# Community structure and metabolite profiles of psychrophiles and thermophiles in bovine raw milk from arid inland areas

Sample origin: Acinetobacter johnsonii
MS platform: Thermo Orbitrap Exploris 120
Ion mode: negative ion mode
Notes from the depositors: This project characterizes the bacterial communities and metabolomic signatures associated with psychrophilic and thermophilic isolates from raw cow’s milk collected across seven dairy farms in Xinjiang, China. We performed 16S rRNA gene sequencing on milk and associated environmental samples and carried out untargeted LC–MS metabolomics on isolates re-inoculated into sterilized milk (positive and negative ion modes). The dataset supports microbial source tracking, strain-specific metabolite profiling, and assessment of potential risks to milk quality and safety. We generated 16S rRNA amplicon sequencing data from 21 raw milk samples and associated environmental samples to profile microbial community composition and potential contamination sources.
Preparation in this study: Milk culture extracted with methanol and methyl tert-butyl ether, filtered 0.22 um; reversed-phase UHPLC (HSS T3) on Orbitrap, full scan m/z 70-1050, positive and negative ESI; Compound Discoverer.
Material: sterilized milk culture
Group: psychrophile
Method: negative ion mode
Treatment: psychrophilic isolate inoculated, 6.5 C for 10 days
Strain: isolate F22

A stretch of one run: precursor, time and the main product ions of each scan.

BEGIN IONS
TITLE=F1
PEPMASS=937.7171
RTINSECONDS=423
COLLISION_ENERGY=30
99.9266 82
116.9292 999
241.2186 140
255.2326 165
279.2343 467
526.1845 386
527.1937 79
540.2060 181
541.2104 502
542.2166 104
578.1683 86
612.2181 145
627.2661 108
749.4537 101
891.5297 144
END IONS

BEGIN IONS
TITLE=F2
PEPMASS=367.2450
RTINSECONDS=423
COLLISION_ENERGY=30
130.0882 999
END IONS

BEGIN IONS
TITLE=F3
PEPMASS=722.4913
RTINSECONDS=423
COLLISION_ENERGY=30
116.9288 51
152.9964 96
241.2181 203
242.2215 56
253.2183 22
255.2337 151
256.2368 37
269.2494 93
270.2527 24
277.2182 107
279.2341 454
280.2381 47
281.2483 23
283.2637 20
704.2327 24
722.4905 999
END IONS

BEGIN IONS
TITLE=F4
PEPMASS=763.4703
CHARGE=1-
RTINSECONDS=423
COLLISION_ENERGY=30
96.9699 46
116.9289 999
149.0611 68
152.9967 54
202.1006 745
255.2331 180
256.2386 46
269.2492 158
270.2527 46
281.2492 70
282.2537 57
283.2656 51
295.2655 44
584.3013 60
585.3011 150
627.5239 476
628.5272 95
630.5275 59
END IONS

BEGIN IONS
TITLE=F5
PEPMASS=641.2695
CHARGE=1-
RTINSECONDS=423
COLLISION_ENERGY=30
116.9289 999
463.2750 364
470.2146 47
471.2112 53
505.3222 317
506.3238 51
508.3235 49
END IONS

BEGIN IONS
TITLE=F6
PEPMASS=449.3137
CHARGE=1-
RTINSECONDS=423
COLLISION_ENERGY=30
80.0005 179
225.0085 945
226.0085 401
227.0069 999
227.0480 179
269.0339 294
271.0338 413
317.7244 180
391.2194 260
END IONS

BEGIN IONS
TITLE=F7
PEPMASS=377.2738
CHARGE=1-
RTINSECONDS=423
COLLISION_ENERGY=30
54.0155 858
84.9418 926
203.7840 943
295.1004 999
333.2328 899
END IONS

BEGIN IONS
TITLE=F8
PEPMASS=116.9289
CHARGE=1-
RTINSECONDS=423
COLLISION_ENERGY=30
99.9262 20
116.9290 999
END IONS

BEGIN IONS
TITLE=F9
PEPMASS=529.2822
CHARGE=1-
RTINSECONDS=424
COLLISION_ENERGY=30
78.9297 67
116.9292 124
131.8949 83
170.1230 77
170.9692 76
242.8369 120
257.8269 89
391.2355 422
392.2380 706
393.2348 503
511.1704 999
512.1728 243
END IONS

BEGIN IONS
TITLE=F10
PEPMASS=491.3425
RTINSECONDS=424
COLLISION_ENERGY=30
433.2648 999
434.2669 139
END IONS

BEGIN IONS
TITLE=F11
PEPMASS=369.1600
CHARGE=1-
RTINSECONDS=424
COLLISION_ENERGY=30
163.1134 999
168.9898 97
193.1241 755
323.1553 80
323.3334 255
337.2184 297
END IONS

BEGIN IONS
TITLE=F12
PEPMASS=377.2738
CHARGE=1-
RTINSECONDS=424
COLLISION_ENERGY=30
59.8972 699
215.0127 807
283.2674 999
285.8253 874
END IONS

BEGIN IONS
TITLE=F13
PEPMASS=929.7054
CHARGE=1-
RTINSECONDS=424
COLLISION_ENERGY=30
99.9261 50
116.9290 999
117.9292 58
END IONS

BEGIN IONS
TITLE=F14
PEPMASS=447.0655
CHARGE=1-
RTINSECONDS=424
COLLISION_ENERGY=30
225.0083 999
226.0093 46
269.0348 333
END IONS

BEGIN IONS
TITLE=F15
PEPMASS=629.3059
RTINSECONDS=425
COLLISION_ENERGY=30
297.2442 61
425.1974 50
453.1637 64
461.0990 471
462.0998 92
575.1880 42
583.2996 999
584.3016 196
611.2756 40
END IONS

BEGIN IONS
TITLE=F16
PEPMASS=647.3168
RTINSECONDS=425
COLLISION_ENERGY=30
78.9593 141
152.9963 303
255.2337 999
346.9214 89
388.9693 168
391.2292 89
409.2381 53
461.0075 41
469.2127 225
583.2990 144
628.5264 290
629.5275 116
END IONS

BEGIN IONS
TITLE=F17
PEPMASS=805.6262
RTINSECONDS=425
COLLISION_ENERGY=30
255.2338 184
256.2372 56
281.2495 381
282.2532 183
627.5231 999
628.5267 162
759.6238 51
END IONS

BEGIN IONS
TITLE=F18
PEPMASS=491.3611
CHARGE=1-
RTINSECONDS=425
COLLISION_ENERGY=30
433.2647 999
434.2671 123
END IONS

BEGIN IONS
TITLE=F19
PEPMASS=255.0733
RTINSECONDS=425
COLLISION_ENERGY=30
132.6911 999
END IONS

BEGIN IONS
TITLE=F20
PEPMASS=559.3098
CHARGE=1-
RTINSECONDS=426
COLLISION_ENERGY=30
76.0867 175
227.2032 539
267.2942 188
361.0415 170
391.2346 999
404.7861 183
559.3109 249
END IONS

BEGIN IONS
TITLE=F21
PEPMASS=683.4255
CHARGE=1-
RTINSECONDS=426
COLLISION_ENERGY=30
505.3221 999
506.3239 140
END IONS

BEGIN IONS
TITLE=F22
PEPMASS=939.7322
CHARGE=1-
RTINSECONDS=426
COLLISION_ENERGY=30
99.9273 96
116.9291 999
117.9292 81
144.8344 69
149.1888 75
186.0009 92
280.2384 99
542.2205 116
543.2130 133
866.7346 102
END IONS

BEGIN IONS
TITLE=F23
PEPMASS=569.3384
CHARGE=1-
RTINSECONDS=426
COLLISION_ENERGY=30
391.2354 626
392.2377 999
393.2353 926
394.2358 69
507.3226 41
525.3337 54
END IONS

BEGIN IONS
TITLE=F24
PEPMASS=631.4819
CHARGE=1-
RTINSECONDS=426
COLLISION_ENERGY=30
70.0547 43
96.9605 152
191.0726 7
281.2491 26
299.2603 9
461.0988 114
462.0971 36
463.0974 85
464.0958 11
577.1854 7
585.2994 165
586.3002 20
613.2686 7
631.4833 999
END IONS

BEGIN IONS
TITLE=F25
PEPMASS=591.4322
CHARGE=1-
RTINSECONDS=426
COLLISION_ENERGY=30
257.2129 999
258.2172 65
333.2115 153
END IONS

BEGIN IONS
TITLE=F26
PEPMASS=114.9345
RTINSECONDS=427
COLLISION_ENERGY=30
97.9316 18
114.9345 999
END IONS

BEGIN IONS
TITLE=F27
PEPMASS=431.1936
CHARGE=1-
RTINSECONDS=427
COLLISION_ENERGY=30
100.9341 34
139.9979 16
160.9008 29
162.9166 135
177.9037 97
178.9117 230
203.2578 19
205.9351 26
413.1831 183
431.1943 999
END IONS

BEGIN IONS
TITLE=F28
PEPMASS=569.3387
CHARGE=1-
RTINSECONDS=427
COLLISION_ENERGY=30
391.2353 590
392.2378 999
393.2354 823
394.2362 56
506.3261 49
507.3205 45
525.3345 57
END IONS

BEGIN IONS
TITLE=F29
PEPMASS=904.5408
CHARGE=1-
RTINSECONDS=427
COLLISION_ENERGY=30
99.9260 57
116.9290 999
117.9291 69
END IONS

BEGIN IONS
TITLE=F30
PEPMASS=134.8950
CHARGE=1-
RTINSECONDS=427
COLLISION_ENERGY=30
134.0482 5
134.8664 44
134.8952 999
134.9167 8
134.9221 7
134.9395 7
END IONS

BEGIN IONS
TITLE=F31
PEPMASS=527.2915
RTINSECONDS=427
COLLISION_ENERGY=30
116.9289 162
391.2354 999
392.2373 139
465.2584 44
481.2875 51
END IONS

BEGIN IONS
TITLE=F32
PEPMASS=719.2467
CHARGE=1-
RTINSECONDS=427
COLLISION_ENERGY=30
78.9593 52
116.9290 999
117.9293 43
152.9967 48
241.2181 102
253.2182 263
254.2221 53
255.2338 227
267.2345 71
281.2497 43
282.2531 42
628.5248 52
END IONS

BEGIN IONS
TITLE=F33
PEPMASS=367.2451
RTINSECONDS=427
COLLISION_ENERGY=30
64.9993 905
146.0474 974
157.8999 906
180.7802 999
225.2575 942
END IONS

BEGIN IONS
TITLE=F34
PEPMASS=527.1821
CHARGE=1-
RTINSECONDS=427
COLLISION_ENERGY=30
116.9291 227
391.2355 999
392.2396 119
393.2372 61
394.2358 91
481.2888 63
END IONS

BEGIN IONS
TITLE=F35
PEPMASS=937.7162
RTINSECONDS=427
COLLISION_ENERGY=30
99.9265 93
100.9342 115
116.9289 999
154.8564 59
241.2185 151
255.2337 98
269.2495 65
279.2357 249
280.2346 67
397.1420 58
526.1880 352
527.1909 73
540.2034 159
541.2123 496
542.2124 97
613.2338 125
749.4597 107
END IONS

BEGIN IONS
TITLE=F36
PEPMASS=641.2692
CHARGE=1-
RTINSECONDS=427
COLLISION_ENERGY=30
116.9289 999
463.2753 335
470.2161 45
505.3224 303
END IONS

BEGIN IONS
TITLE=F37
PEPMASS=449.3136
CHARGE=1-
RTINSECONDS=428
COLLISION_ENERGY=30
129.0145 208
225.0083 419
269.0354 240
271.0320 483
334.9769 230
391.2177 999
END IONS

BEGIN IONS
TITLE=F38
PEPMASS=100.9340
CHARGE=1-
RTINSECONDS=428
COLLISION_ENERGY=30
59.0141 12
71.8937 8
73.0298 29
100.9340 999
END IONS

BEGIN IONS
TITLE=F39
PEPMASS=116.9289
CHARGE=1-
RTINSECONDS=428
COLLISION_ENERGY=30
99.9261 20
116.9290 999
END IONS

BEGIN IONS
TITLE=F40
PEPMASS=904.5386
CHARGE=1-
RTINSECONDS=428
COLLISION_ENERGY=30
99.9262 51
116.9290 999
117.9290 66
END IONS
